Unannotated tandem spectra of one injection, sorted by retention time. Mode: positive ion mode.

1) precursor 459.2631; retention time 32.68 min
403.1959:100 441.2468:3 347.1674:1 339.3172:1

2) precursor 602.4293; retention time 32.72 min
515.3702:100 584.6348:70 585.3736:41 583.3868:17 557.2280:15 567.4055:10 593.5898:10 544.3714:10 569.0136:7 546.4799:6 539.4192:6 559.3677:5 590.5598:5 314.1641:5 445.3665:5 566.4084:5 489.4219:5 570.5001:5

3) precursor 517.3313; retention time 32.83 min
461.2711:100 405.2079:93 404.2042:51 517.3360:38 460.2670:23 443.2683:15 387.2059:14 227.1994:12 403.2006:7 348.1422:7 349.1449:6 499.3300:3 474.3001:2 310.2802:2 347.1730:2 347.1417:2 331.1447:1 459.2673:1

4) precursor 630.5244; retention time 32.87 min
518.4466:100 519.4269:22 476.4400:14 475.4454:9 612.5786:6 613.5475:5 342.3206:5 341.2578:4 363.2823:3 477.4889:3 517.5994:2 615.5475:2 501.4647:2 558.6212:1 595.5094:1 364.2433:1 502.5282:1

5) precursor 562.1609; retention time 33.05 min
544.4312:100 517.4256:53 543.4711:52 476.3013:31 361.3187:30 545.3740:28 501.4238:26 502.4545:17 504.4811:14 516.4911:13 362.2050:11 527.3779:10 499.5016:9 270.3307:9 505.5735:9 475.2583:8 503.4222:8 309.2371:8

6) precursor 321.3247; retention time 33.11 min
303.3100:100 123.1520:11 195.2325:10 205.2015:9 233.2005:7 177.1621:7 137.1370:6 167.1585:6 247.2227:5 113.1164:5 111.0915:5 149.1225:5 209.1667:5 179.2219:4 191.1553:4 193.2460:4 304.3341:4 223.2202:4

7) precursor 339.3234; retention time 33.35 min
321.3685:100 303.3150:23 283.2152:9 123.1377:7 109.1313:6 135.1792:6 111.1124:5 137.1667:4 265.2746:4 227.2828:4 251.1597:4 219.1758:3 225.2659:3 149.1452:3 197.2267:3 177.1141:3 304.2655:3 165.1570:3

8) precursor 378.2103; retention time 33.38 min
360.3272:100 95.0853:64 300.2820:54 378.2130:44 240.9481:43 353.9331:41 199.9155:40 155.9017:37 252.2055:37 219.1703:35

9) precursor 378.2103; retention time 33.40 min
360.3433:100 361.2831:43 111.1280:29 248.1395:24 101.1219:23 320.2093:19 99.1134:18 294.1886:18 137.1747:14 292.3039:14 113.0791:13 155.1402:13 346.3866:12 139.0459:11 123.1380:10 296.2187:10 343.1042:10 121.0522:10

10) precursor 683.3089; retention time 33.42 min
666.3436:100 665.6129:20 227.1892:8 255.2732:8 429.1019:4 623.5098:3 674.7501:3 668.6151:2 637.9034:2 664.2828:2 309.3218:2 228.1729:2 270.3322:2 607.5531:2 647.9705:1 608.9516:1 654.1741:1 625.6334:1

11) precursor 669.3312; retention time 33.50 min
652.4515:100 651.7770:65 295.3583:65 340.0734:26 611.4819:13 650.8734:13 553.4256:8 497.5188:8 483.4029:7 612.6461:6 227.2577:6 548.5724:6 593.6235:6 623.5870:6 283.2666:5 539.5510:5 545.1180:5 660.7704:4

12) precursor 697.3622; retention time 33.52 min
323.3025:100 679.8042:91 680.4938:86 340.0390:37 678.9662:33 599.6302:33 305.2695:25 639.6442:24 661.2755:23 567.4457:16 565.5651:16 577.6968:14 665.7013:12 297.2673:12 425.3843:12 475.4815:12 689.6563:12 634.5961:11

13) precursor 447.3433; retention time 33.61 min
429.3895:100 289.1401:73 85.1120:25 307.1973:25 391.2795:21 430.3617:11 335.2446:10 389.3351:9 431.0852:9 387.3813:8 359.4131:7 123.1451:7 148.9482:7 137.1234:7 288.2765:6 305.3233:6 403.3585:6 411.3376:5

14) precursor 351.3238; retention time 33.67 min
137.1319:100 123.1162:83 109.1005:77 183.1372:75 351.3217:67 333.3137:59 95.0848:55 151.1475:47 97.1005:37 111.1162:33 165.1266:32 113.0591:32 165.1629:30 179.1784:29 141.0903:28 207.1733:28 179.1422:26 249.2200:24

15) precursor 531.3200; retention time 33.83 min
292.2006:100 419.1958:79 512.4176:32 475.2563:31 363.1624:23 293.2041:19 513.4202:17 209.1278:12 516.4025:11 456.3563:11 447.3552:9 446.3725:5 269.0920:5 457.3630:5 377.1848:5 457.2858:4

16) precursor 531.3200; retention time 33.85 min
475.2850:100 513.4514:19 419.1564:9 512.4786:5 514.5526:4 516.4763:3 457.3914:2 292.2938:1 476.2766:1 227.2426:1

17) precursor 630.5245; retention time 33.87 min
630.5255:100 518.4000:20 517.3952:5 432.3374:4 476.4034:3 431.3345:3 475.3969:3 544.4616:2 615.5006:1 363.2720:1 543.4589:1 488.4009:1 364.2785:1 501.4088:1 558.4810:1 462.3357:1

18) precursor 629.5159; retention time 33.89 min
629.5195:100 517.3948:41 431.3347:21 543.4587:9 475.3970:7 461.3326:3 487.3971:3 614.4966:2 363.2726:2 341.3036:1 557.4750:1 500.4052:1 364.2794:1 556.4651:1 555.4596:1 388.2789:1 444.3409:1 140.1065:1

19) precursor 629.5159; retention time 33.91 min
517.3997:100 431.3037:20 543.4675:14 518.3840:9 487.4137:7 341.3008:6 461.3765:5 475.3820:5 364.2699:3 476.3775:3 612.4673:3 599.6419:2 611.5646:2 342.3055:2 500.4280:1 390.1996:1 573.4741:1

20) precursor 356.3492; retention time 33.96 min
338.3403:100 310.3448:27 339.3244:25 314.3410:13 328.3544:10 295.2970:8 296.3313:6 95.0843:6 270.3134:5 326.3404:5 212.2363:5 286.0087:5 284.3294:4 282.3150:4 111.1167:4 192.8257:3 222.2081:3 309.2843:3

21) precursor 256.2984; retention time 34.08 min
256.2947:100 239.2656:25 221.2059:16 238.2971:12 203.2544:6 196.2178:6 137.1082:5 214.2488:2 201.1673:2 210.8134:1 111.1088:1 198.1287:1 139.1569:1 197.0937:1 155.1668:1 179.2314:1 163.2121:1 177.2150:1

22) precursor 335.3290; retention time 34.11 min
335.3331:100 109.1005:23 123.1162:23 167.1422:14 95.0848:12 137.1317:11 149.1317:11 125.0955:11 191.1785:10 111.1163:10 97.1003:9 151.1473:9 121.1005:9 135.1161:8 139.1107:8 317.3188:7 107.0849:7 97.0641:7

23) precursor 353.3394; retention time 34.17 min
353.3368:100 109.1005:49 149.1317:36 123.1162:27 111.1161:22 151.1474:21 97.1005:20 191.1784:19 95.0848:19 125.0956:18 335.3297:15 137.1317:15 317.3188:10 167.1422:10 125.1318:10 121.1006:8 163.1476:8 115.0746:7

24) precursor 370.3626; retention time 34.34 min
352.3869:100 334.3871:21 328.3771:12 335.3911:6 353.3324:5 323.3897:5 324.3598:4 111.1180:2 316.3176:1 310.3658:1

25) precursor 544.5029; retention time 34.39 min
432.4074:100 405.3966:47 489.3260:19 433.3863:18 527.4086:12 526.4788:8 431.4449:8 406.3980:7 501.4988:7 488.3390:7 140.1325:4 293.2259:4 457.4719:3 486.4104:2 319.2310:2 499.4244:2 487.4406:1 509.4379:1

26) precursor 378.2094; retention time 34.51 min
360.3712:100 361.3125:53 97.0864:26 248.0738:24 123.0707:23 113.1129:22 111.0947:20 115.0933:19 109.1164:16 99.1193:16 322.3368:16 332.9524:15 318.3167:12 171.1079:11 234.1280:11 315.1425:11 275.1695:11 141.1247:10

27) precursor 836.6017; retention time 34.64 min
227.2080:100 651.6981:58 819.6375:22 487.2980:5 818.6917:4 749.6157:4 777.6561:2 651.0844:2 738.7109:2 629.7209:1 531.3598:1 748.5630:1 199.1851:1 637.5343:1

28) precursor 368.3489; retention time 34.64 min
368.3540:100 350.3398:36 298.3089:28 282.3142:12 112.0750:9 310.3090:7 270.3144:4 326.3405:4 340.3555:4 322.3452:3 109.1003:3 97.1004:3 353.2097:2 123.1161:2 98.0592:2 95.0846:2 294.2780:2 323.3319:2

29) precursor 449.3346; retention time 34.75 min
431.4030:100 413.3259:12 123.1457:10 432.3183:7 389.4671:7 151.0989:6 193.2261:6 137.1246:5 391.4203:5 371.1884:5 165.1909:5 295.2366:5 403.4067:5 393.4090:4 179.2148:4 335.4056:4 337.3813:4 109.1418:4

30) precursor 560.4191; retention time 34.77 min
473.3022:100 542.5320:76 543.3765:62 504.3398:29 515.3505:21 525.3153:21 476.4079:19 523.9739:14 541.5806:12 551.7452:11 502.4866:10 503.6160:10 430.2735:10 475.4405:9 251.1239:9 514.4359:8 417.3516:8 250.1764:8

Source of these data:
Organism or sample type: Homo sapiens
Acquired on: LTQ Orbitrap Velos
Preparation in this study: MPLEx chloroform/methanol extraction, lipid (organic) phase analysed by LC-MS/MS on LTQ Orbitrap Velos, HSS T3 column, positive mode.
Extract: MPLEx chloroform phase (lipids)
Treatment: icMERS-CoV infection
Method: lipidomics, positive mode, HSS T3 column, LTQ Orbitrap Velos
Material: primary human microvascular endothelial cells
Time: 12 h
Project: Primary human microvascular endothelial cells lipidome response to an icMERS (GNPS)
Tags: omics, lipidomics, MERS-CoV
Accession: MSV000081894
